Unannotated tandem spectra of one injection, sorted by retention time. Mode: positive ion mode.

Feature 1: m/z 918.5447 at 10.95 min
135.003	5
146.984	100
158.963	16
164.991	9
226.952	40
421.869	5
577.519	18
578.508	9
595.468	6
599.499	28
600.462	6
600.502	15
601.506	7
645.482	5
720.378	5
721.450	5
723.473	35
724.494	27
725.495	6
782.425	13
782.567	69
783.497	15
783.578	30
784.512	6
784.569	17
802.536	7
828.546	7
850.686	5

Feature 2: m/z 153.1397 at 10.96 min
96.081	12
99.093	13
111.066	5
111.092	9
153.142	100

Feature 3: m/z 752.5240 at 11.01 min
137.086	4
137.132	6
146.984	100
158.971	6
184.074	80
200.954	11
226.942	7
235.177	4
343.203	5
547.470	16
549.483	4
569.451	25
570.427	13
571.434	5
571.461	7
573.412	4
573.466	5
616.562	4
618.566	8
619.563	7
686.498	6
686.609	32
687.580	25
693.284	4
693.446	19
694.430	7
695.474	6
709.384	12

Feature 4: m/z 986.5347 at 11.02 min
146.980	36
158.950	7
158.970	13
200.954	8
226.947	18
362.927	7
406.948	6
577.414	6
577.510	6
599.500	26
600.505	13
601.482	6
723.498	25
724.501	18
743.462	7
744.447	6
778.548	14
779.540	8
780.524	8
782.568	100
783.574	48
784.464	11
784.589	16
802.515	10
803.476	6
828.554	10
832.601	6
850.540	12

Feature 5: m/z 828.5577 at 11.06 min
95.089	5
97.101	4
105.069	3
146.985	94
164.996	8
184.075	6
216.919	3
226.955	5
265.255	4
339.277	7
487.230	5
623.513	15
624.511	11
625.512	4
627.544	3
645.329	4
645.493	100
646.373	3
646.491	41
647.498	14
649.515	16
769.482	45
770.483	14
771.442	4
771.495	6
773.510	10
825.629	4
828.558	38

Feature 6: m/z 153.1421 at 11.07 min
96.085	14
97.086	4
111.080	5
111.095	10
124.104	4
125.101	12
136.119	5
153.141	100

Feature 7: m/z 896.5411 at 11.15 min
146.983	88
164.991	8
226.953	20
422.858	7
599.499	6
619.466	8
623.525	9
624.524	6
645.342	10
645.490	95
646.385	6
646.484	30
647.496	13
649.503	12
769.492	30
770.399	7
770.489	25
771.488	7
773.510	13
782.571	9
825.698	7
828.441	16
828.557	100
829.458	11
829.559	52
830.505	8
830.575	22
832.560	19

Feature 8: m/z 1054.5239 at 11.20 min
146.987	24
200.951	8
226.953	20
299.052	6
362.905	6
362.937	7
430.917	7
474.930	8
577.519	7
599.458	6
723.479	30
752.518	7
756.513	6
778.462	6
779.534	11
782.564	100
783.462	7
783.572	44
784.433	9
784.489	11
784.572	13
802.553	17
803.458	13
810.565	8
810.599	9
832.591	9
850.503	11
851.566	8

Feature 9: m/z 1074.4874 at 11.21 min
135.004	6
146.959	7
146.982	7
216.926	6
226.956	32
362.934	11
619.468	17
620.479	8
627.542	6
645.501	6
743.353	7
743.453	39
744.390	7
744.435	9
756.530	7
782.537	19
783.552	6
802.362	6
802.538	100
803.542	39
804.546	14
808.516	9
811.483	8
811.622	6
828.536	7
829.550	8
870.483	6
871.516	8

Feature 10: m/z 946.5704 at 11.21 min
146.982	35
158.967	30
226.950	100
227.951	8
270.975	13
294.943	10
339.275	5
362.923	15
605.537	5
606.558	7
626.511	8
627.532	15
740.475	5
749.496	7
750.495	6
751.507	31
752.519	12
755.533	5
782.490	5
783.567	5
808.583	8
810.478	12
810.599	51
811.525	9
811.595	13
812.461	8
812.627	8
828.496	10

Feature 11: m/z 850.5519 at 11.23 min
146.949	4
146.984	95
147.988	4
158.967	11
164.997	8
175.031	3
184.075	8
226.950	15
526.257	3
577.458	5
577.514	23
578.513	6
599.499	46
600.433	5
600.496	21
723.498	48
724.488	23
725.476	6
778.535	4
780.563	4
782.433	9
782.564	100
783.499	9
783.567	45
784.475	11
784.553	7
784.590	10
803.541	4

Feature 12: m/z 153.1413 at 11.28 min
96.087	14
98.088	7
111.090	4
125.109	8
153.141	100

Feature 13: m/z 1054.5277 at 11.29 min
146.985	40
226.948	17
362.926	11
430.904	7
577.521	8
599.504	10
600.515	11
645.480	7
723.498	24
724.497	12
743.475	13
778.552	9
780.529	7
781.572	8
782.578	100
783.471	11
783.574	52
784.540	16
784.597	18
802.543	17
804.516	10
810.572	7
810.612	14
829.532	8
832.591	11
850.553	9
851.513	10
851.695	7

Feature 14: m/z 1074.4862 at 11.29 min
146.983	13
158.976	6
164.925	8
226.959	16
294.912	6
362.919	7
430.922	8
619.461	18
645.495	9
653.558	6
743.474	27
744.471	7
782.538	8
782.580	11
783.511	7
783.578	9
786.479	7
802.418	11
802.542	100
803.458	13
803.549	41
804.455	8
804.544	16
810.569	8
810.634	15
828.427	7
828.563	9
870.533	7

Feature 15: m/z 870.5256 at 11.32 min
146.985	65
158.962	6
165.001	6
184.077	13
226.952	23
294.934	6
313.272	8
362.925	13
397.024	5
487.206	5
597.450	11
597.495	20
598.496	6
619.475	83
620.470	26
621.468	9
743.310	6
743.463	63
744.390	6
744.462	24
745.444	7
802.540	100
803.410	7
803.455	11
803.545	42
804.524	14
804.560	14
810.608	6

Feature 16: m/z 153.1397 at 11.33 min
98.088	5
111.094	6
125.107	18
153.141	100

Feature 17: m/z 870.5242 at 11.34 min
146.890	6
146.982	66
158.973	5
184.074	7
226.928	9
226.954	21
294.953	5
313.272	5
317.921	5
362.933	9
430.916	9
463.209	5
478.326	7
498.892	5
597.497	17
619.464	82
620.480	39
621.476	19
743.299	5
743.459	59
744.457	25
745.437	9
745.484	8
802.390	5
802.531	100
803.406	15
803.525	37
804.535	14

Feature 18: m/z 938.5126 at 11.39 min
146.982	49
158.963	7
164.988	6
226.952	27
244.984	5
313.275	8
362.924	14
430.907	8
597.492	11
619.385	12
619.467	56
620.458	24
621.484	8
623.506	5
645.474	5
723.449	5
743.453	42
744.402	16
744.464	27
745.466	12
782.546	6
802.532	100
803.393	5
803.551	32
804.465	6
804.525	12
806.578	6
810.584	9

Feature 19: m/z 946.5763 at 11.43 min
146.952	7
146.981	49
147.018	6
158.967	34
164.995	7
200.955	13
226.952	100
227.952	10
270.947	6
294.933	7
362.928	7
627.523	21
628.484	6
671.564	8
671.608	8
723.481	8
750.578	8
751.501	19
752.522	12
753.551	8
802.549	6
808.552	9
810.604	49
811.501	7
811.595	24
812.536	9
812.602	11
880.600	6

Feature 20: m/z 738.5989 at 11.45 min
146.986	3
184.073	14
185.086	2
226.956	3
557.430	2
670.380	3
670.606	100
671.472	4
671.613	48
672.553	6
672.616	14
673.551	6
673.593	6
674.583	2
681.481	2
735.597	2

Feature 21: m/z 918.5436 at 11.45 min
135.003	7
146.946	7
146.985	100
158.962	10
226.954	21
252.198	7
574.477	7
577.481	11
577.512	12
578.500	7
595.443	7
596.486	9
599.465	29
599.503	41
600.496	16
723.497	70
724.421	7
724.492	32
725.490	8
778.462	8
780.554	8
781.548	7
782.567	99
783.502	20
783.568	49
784.566	16
785.471	7
915.212	8

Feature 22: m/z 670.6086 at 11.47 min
670.359	1
670.609	100

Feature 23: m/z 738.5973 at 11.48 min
184.073	4
670.609	100
671.611	43
672.566	6
672.618	11
673.610	4

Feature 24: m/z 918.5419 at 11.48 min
146.983	44
226.942	19
227.026	5
577.512	27
578.514	7
595.452	7
597.486	5
599.421	6
599.489	32
600.462	7
600.514	12
601.485	6
601.523	5
645.494	6
645.600	5
721.470	5
723.489	46
724.484	17
782.374	6
782.439	10
782.502	26
782.567	100
783.573	42
784.518	7
784.579	20
785.596	7
802.540	11
810.614	5

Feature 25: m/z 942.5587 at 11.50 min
146.983	13
158.964	34
226.952	100
227.950	4
294.943	8
619.418	2
619.474	9
620.455	4
627.516	3
627.553	2
670.609	18
671.554	3
671.616	9
743.337	2
743.436	4
744.469	3
750.521	3
802.476	3
802.543	8
803.548	7
804.517	2
804.549	3
810.565	5

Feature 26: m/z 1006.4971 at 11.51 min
146.980	16
158.967	26
216.920	3
217.160	3
226.874	6
226.953	100
294.933	7
362.935	5
619.424	12
619.480	19
620.477	7
621.475	3
645.481	6
670.602	12
671.613	5
734.427	4
743.450	21
744.446	13
782.567	9
783.577	7
802.535	62
803.429	5
803.494	14
803.540	21
804.480	4
804.535	5
829.549	4
871.515	4

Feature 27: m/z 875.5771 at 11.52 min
146.985	48
147.986	5
158.965	100
159.975	4
226.950	97
227.953	6
603.550	3
620.495	4
621.462	7
625.516	6
626.515	8
627.529	6
628.534	8
670.607	31
671.533	4
671.621	9
749.498	4
751.405	4
751.503	8
751.531	11
752.531	7
803.548	12
804.529	4
808.538	6
808.590	8
810.597	22
811.591	6
812.525	4

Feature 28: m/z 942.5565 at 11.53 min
146.984	16
158.940	3
158.965	37
226.874	2
226.951	100
227.957	5
294.944	8
313.254	2
598.445	2
605.549	2
619.426	3
619.471	6
620.477	6
625.523	3
670.487	2
670.601	9
671.613	7
743.391	2
743.452	5
744.457	5
802.490	4
802.541	6
803.509	5
803.548	6
804.538	4
808.583	3
810.597	6
811.544	3

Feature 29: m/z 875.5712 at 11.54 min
146.984	25
158.965	100
226.953	92
227.961	5
605.557	9
620.439	6
620.478	8
621.473	11
627.523	10
628.541	6
670.609	23
671.596	9
672.617	9
691.527	6
744.462	8
745.480	11
749.529	6
751.526	18
752.478	5
752.527	8
803.531	10
804.555	5
808.591	9
810.422	6
810.556	17
810.606	37
811.560	5
811.603	10

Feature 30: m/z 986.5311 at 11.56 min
146.983	45
158.962	13
226.950	88
270.988	10
313.282	7
577.507	9
578.493	8
599.510	18
600.511	12
623.524	7
644.586	6
723.257	8
723.466	23
724.500	16
778.538	8
779.533	9
782.425	9
782.561	100
783.474	9
783.569	49
784.454	6
784.532	13
784.570	22
802.530	19
803.552	7
828.574	7
829.552	6
850.557	10

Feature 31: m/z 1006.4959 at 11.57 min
146.985	16
158.961	30
164.926	13
216.930	8
226.952	100
362.918	11
430.916	10
619.358	7
619.451	33
620.464	14
670.611	29
671.628	6
743.340	8
743.460	37
744.469	23
745.471	12
782.531	6
783.578	10
802.535	98
803.543	49
804.542	12
805.578	7
806.569	9
810.553	7
811.587	10
828.526	9
829.547	7
870.542	7

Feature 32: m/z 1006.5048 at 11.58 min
146.982	26
158.964	49
164.925	7
211.128	7
226.924	15
226.951	98
294.944	13
314.241	8
362.934	14
430.908	7
619.476	35
620.447	13
634.880	6
650.486	7
670.608	10
743.459	29
744.464	23
751.522	6
782.587	16
783.561	11
783.598	11
802.538	100
803.349	6
803.537	46
804.536	7
828.546	8
832.572	6
870.516	10

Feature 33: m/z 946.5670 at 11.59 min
146.981	37
158.964	36
226.952	100
227.956	6
294.940	7
605.544	7
606.545	7
625.522	6
627.492	7
627.543	12
629.536	9
645.507	6
670.557	7
671.522	6
671.616	15
749.491	6
750.552	6
751.456	8
751.513	16
752.536	10
782.577	6
802.490	6
808.595	8
809.588	9
810.581	31
811.523	6
811.597	22
812.613	7

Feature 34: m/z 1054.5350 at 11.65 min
135.006	13
146.984	24
226.951	36
294.931	6
362.933	6
406.959	6
430.916	6
499.897	6
599.463	6
599.506	11
600.468	9
720.478	5
723.434	9
723.498	24
724.496	14
726.391	8
778.499	12
782.562	100
783.581	27
784.570	20
802.539	13
804.431	6
808.584	8
810.535	6
810.608	8
828.573	7
850.358	9
850.585	6

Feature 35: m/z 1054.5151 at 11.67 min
146.986	38
158.959	8
226.941	19
271.996	6
294.950	6
362.926	18
420.871	6
430.903	11
498.864	7
577.532	6
599.493	19
619.463	7
723.502	27
724.484	13
767.580	7
782.573	100
783.572	45
784.426	9
784.570	27
802.481	6
802.545	14
803.502	7
810.575	8
810.605	10
829.560	10
832.590	10
833.598	6
850.515	7

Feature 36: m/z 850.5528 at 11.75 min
135.007	5
146.983	99
158.963	10
164.993	8
184.064	5
226.930	11
226.953	15
467.245	11
526.329	5
574.497	6
576.491	5
577.520	36
578.516	12
579.520	9
597.474	6
599.505	54
600.443	6
600.491	23
721.487	6
723.495	63
724.484	22
725.471	8
782.275	5
782.566	100
783.487	16
783.576	49
784.541	16
784.591	11

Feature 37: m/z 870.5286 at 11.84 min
146.984	57
158.951	8
176.062	5
188.009	5
226.952	27
362.930	8
397.019	6
441.253	7
488.231	6
597.490	12
598.491	8
599.491	8
619.323	6
619.472	85
620.357	6
620.471	31
621.470	12
670.602	8
743.467	73
744.462	22
745.462	11
783.582	6
802.263	5
802.346	12
802.542	100
803.435	8
803.521	49
804.550	23

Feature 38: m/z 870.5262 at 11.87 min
133.102	6
146.985	79
164.987	7
206.043	6
226.952	29
228.968	7
313.266	5
362.927	14
430.921	6
597.429	11
597.486	22
598.492	8
599.487	6
619.472	100
620.474	55
621.487	14
627.524	5
743.463	69
744.354	6
744.468	42
745.465	9
746.484	7
782.552	9
783.546	6
802.530	96
803.436	11
803.543	37
804.558	10

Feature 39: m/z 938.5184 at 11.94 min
146.984	64
158.938	7
226.946	25
362.886	7
362.918	11
430.915	14
464.136	6
498.894	7
600.493	6
619.411	19
619.460	47
620.410	7
620.454	16
620.490	18
621.440	11
723.509	7
743.401	10
743.463	55
744.458	17
745.460	9
782.571	15
783.567	6
802.530	100
803.442	13
803.538	45
804.560	15
810.591	8
935.602	10

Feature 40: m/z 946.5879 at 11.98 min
146.983	65
158.966	32
226.953	100
270.972	8
294.943	17
362.914	8
430.905	9
474.939	8
605.547	12
625.528	8
627.560	14
628.545	9
672.616	10
723.483	8
740.531	12
751.531	29
752.466	10
752.525	19
782.586	9
802.527	11
808.589	12
810.498	8
810.609	62
811.320	8
811.602	32
812.618	16
813.611	11
828.569	8

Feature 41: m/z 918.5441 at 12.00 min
146.983	84
147.025	6
164.993	9
226.956	29
270.982	10
526.310	8
577.479	8
577.524	16
578.522	11
599.506	69
600.461	6
600.507	30
601.509	13
619.475	6
714.499	7
723.502	55
724.513	40
725.505	10
779.570	8
780.557	7
782.383	12
782.467	19
782.572	100
783.573	64
784.515	6
784.574	25
785.587	7
803.547	11

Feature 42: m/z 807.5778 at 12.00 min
146.984	32
184.075	100
185.074	4
605.542	6
620.474	5
621.464	3
625.502	2
627.540	11
628.546	2
672.624	9
673.633	4
751.530	7

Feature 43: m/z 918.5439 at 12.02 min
146.984	95
164.997	8
226.959	27
311.927	6
577.419	6
577.511	19
578.473	5
578.522	7
599.443	8
599.499	38
600.508	16
619.476	7
723.499	52
724.493	15
725.477	7
752.510	5
778.540	8
779.515	7
780.564	5
782.406	13
782.458	7
782.571	100
783.507	14
783.585	44
784.579	12
785.552	6
802.540	6
803.534	7

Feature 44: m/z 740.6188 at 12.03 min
95.091	6
107.970	7
133.104	6
146.983	24
158.963	7
184.076	25
203.160	5
226.963	14
265.262	7
361.263	5
437.197	7
535.487	8
557.485	6
599.449	8
670.585	6
672.476	5
672.513	7
672.628	100
672.713	6
673.636	51
674.620	13
675.644	6

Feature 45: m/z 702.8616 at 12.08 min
158.964	25
159.969	3
164.016	4
184.074	27
185.080	4
226.953	100
227.959	6
294.948	4
362.926	5
367.154	3
700.587	5
700.663	10

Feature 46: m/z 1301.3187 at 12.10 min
146.984	11
356.055	8
371.100	8
373.080	7
619.469	8
723.485	6
753.524	6
769.493	10
778.547	7
782.576	45
783.561	16
802.389	7
802.456	12
802.533	26
803.505	8
803.556	14
810.597	17
811.612	9
828.464	7
828.552	33
829.494	8
829.547	19
830.562	14
832.562	6
896.539	9
1299.112	6
1299.331	65
1301.322	100

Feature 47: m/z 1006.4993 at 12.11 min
146.984	31
164.927	16
184.076	11
226.954	13
232.898	6
362.931	8
619.432	16
620.466	7
645.479	6
723.493	9
734.448	6
743.464	44
744.425	11
744.480	13
752.540	10
782.553	25
783.569	8
802.535	100
803.542	39
804.512	10
804.551	11
810.585	22
811.488	8
828.549	9
829.513	6
870.509	7
934.626	10
938.593	6

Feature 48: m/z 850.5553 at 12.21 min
146.984	91
164.994	5
184.070	8
226.951	4
467.256	5
577.519	20
578.525	13
599.502	39
600.455	5
600.504	19
601.503	6
619.466	7
666.613	5
719.461	4
723.493	49
724.498	24
725.500	8
779.538	4
780.549	4
782.428	8
782.567	100
783.574	44
784.484	4
784.584	11
785.577	4
790.560	4
802.548	4
828.553	4

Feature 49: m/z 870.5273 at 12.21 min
146.983	59
184.078	9
200.955	7
226.954	21
227.955	3
313.275	10
336.925	3
362.912	4
430.909	7
441.234	4
597.493	13
598.484	8
599.494	4
619.242	3
619.468	70
620.474	27
621.479	11
743.463	60
744.462	30
745.479	8
782.559	7
783.490	3
802.364	5
802.539	100
803.368	4
803.540	44
804.553	12
810.585	4

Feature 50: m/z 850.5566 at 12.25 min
146.983	93
164.996	8
184.069	10
200.946	4
226.953	18
336.924	4
362.924	5
378.917	9
467.253	4
526.333	4
577.513	21
578.516	7
599.501	56
600.505	19
601.511	5
645.492	4
720.466	4
723.344	4
723.494	54
724.497	25
725.508	8
779.537	4
780.550	5
782.566	100
783.570	43
784.505	8
784.578	12
828.551	5

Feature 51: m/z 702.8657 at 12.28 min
158.966	21
184.074	21
185.079	3
200.952	3
226.952	100
227.959	4
228.958	2
294.937	4
362.923	12
430.908	7

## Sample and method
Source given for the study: animalia
Instrument: maXis
Preparation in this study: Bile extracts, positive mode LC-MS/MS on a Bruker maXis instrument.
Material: bile
Method: positive mode LC-MS/MS, maXis
Project: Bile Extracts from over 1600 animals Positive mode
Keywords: Bile Acids, Animals, Bile Salts
Accession: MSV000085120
